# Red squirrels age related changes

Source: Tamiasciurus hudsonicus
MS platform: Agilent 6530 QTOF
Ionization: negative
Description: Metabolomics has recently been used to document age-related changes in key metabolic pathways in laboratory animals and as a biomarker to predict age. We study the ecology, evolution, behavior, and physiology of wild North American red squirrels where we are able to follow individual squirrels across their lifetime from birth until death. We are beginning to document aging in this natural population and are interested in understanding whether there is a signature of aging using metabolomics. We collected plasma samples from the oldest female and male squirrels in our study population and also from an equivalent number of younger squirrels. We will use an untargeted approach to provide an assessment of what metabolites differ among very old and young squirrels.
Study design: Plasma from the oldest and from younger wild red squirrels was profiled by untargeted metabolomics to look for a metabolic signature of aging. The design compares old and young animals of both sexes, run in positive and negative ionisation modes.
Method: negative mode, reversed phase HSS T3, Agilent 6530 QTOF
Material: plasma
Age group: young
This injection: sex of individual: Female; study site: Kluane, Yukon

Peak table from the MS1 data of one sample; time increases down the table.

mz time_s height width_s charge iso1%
792.563 1527 2.4e3 4 - -
636.556 1527 2.2e3 4 1 41
872.584 1527 1.6e3 7 1 44
838.597 1528 6.1e3 6 1 58
218.955 1528 3.4e3 45 - -
948.595 1528 3.6e3 7 1 65
870.580 1528 2.9e3 6 - -
992.581 1529 4.4e3 11 - -
906.582 1529 1.6e3 6 1 59
651.477 1529 7.2e3 5 1 40
661.504 1529 4.6e3 5 1 45
818.537 1530 3.4e3 5 1 58
174.954 1531 4.6e3 32 - -
868.607 1532 5.7e3 5 1 55
806.592 1532 7.4e3 6 1 49
874.578 1533 2.1e3 7 1 57
864.609 1533 3.6e3 6 1 59
598.308 1533 2.6e3 11 - -
814.597 1533 2.5e3 6 1 46
102.942 1534 2.2e3 11 - -
339.200 1534 1.1e4 52 - -
776.559 1534 5.6e3 5 1 51
804.578 1534 1.7e3 9 1 51
155.865 1535 1.9e3 12 - -
726.545 1535 1.0e4 5 1 49
834.578 1535 3.1e3 5 1 58
153.868 1535 2.6e3 12 - -
794.536 1535 2.5e3 5 1 52
102.934 1535 2.3e3 4 - -
930.547 1535 1.7e3 7 1 58
597.305 1536 7.6e3 12 - -
912.592 1536 4.7e3 6 1 54
902.561 1536 1.9e3 5 1 57
980.578 1536 1.8e3 5 - -
866.626 1537 1.9e3 5 1 57
388.253 1537 1.7e3 17 - -
207.836 1537 1.8e3 10 - -
846.589 1538 4.1e3 3 - -
340.204 1539 2.6e3 18 1 27
205.839 1539 2.1e3 10 - -
173.957 1539 5.3e3 11 - -
976.584 1539 2.2e3 5 1 62
926.568 1539 1.9e3 4 1 73
908.600 1540 5.7e3 4 1 53
207.923 1540 2.4e3 11 - -
624.557 1541 1.7e3 5 1 36
969.580 1542 2.7e3 6 - -
115.955 1543 1.8e3 62 - -
147.927 1543 2.5e3 7 - -
103.938 1543 1.6e3 6 - -
918.553 1544 5.4e3 10 1 67
902.596 1544 3.8e3 10 - -
744.555 1544 7.3e3 4 1 44
102.938 1544 2.3e3 4 - -
415.226 1545 4.5e3 20 - -
884.605 1545 2.3e3 10 - -
904.544 1545 1.9e3 13 1 57
816.613 1545 1.2e4 7 1 49
509.289 1545 4.1e3 11 1 23
115.957 1545 1.9e3 6 - -
901.598 1546 1.0e4 10 - -
962.563 1546 2.2e3 11 1 55
883.620 1546 1.8e3 14 - -
159.947 1546 2.7e3 58 - -
85.947 1546 1.7e3 8 - -
174.952 1547 4.0e3 3 - -
968.581 1547 5.1e3 13 1 58
958.552 1548 2.3e3 14 1 58
890.565 1548 4.7e3 12 1 47
986.541 1548 1.8e3 13 - -
855.655 1549 2.7e3 6 - -
701.491 1550 2.3e3 5 1 46
155.866 1550 2.1e3 153 - -
856.639 1551 1.9e3 6 - -
348.950 1551 2.0e3 7 - -
164.922 1553 1.7e3 5 - -
207.923 1554 2.9e3 23 - -
395.389 1556 5.2e3 5 1 28
568.347 1556 1.9e3 6 1 38
101.024 1557 2.7e3 29 - -
627.478 1557 2.6e3 6 1 44
303.899 1558 1.8e3 33 - -
173.958 1559 3.9e3 14 - -
138.895 1559 2.0e3 13 - -
848.593 1559 3.8e3 16 1 54
926.609 1560 5.2e3 15 1 55
916.578 1560 2.0e3 15 1 57
994.597 1560 2.2e3 16 1 55
882.623 1562 3.6e3 6 1 58
352.918 1562 1.9e3 23 - -
164.923 1562 1.8e3 4 - -
138.895 1563 1.9e3 53 - -
677.491 1564 2.4e3 7 1 47
201.887 1564 1.9e3 45 - -
289.919 1570 1.9e3 30 - -
628.544 1571 2.3e3 6 - -
388.252 1571 1.7e3 13 1 30
724.519 1571 2.9e3 5 1 49
653.492 1572 1.2e4 6 1 44
663.521 1572 4.0e3 6 1 51
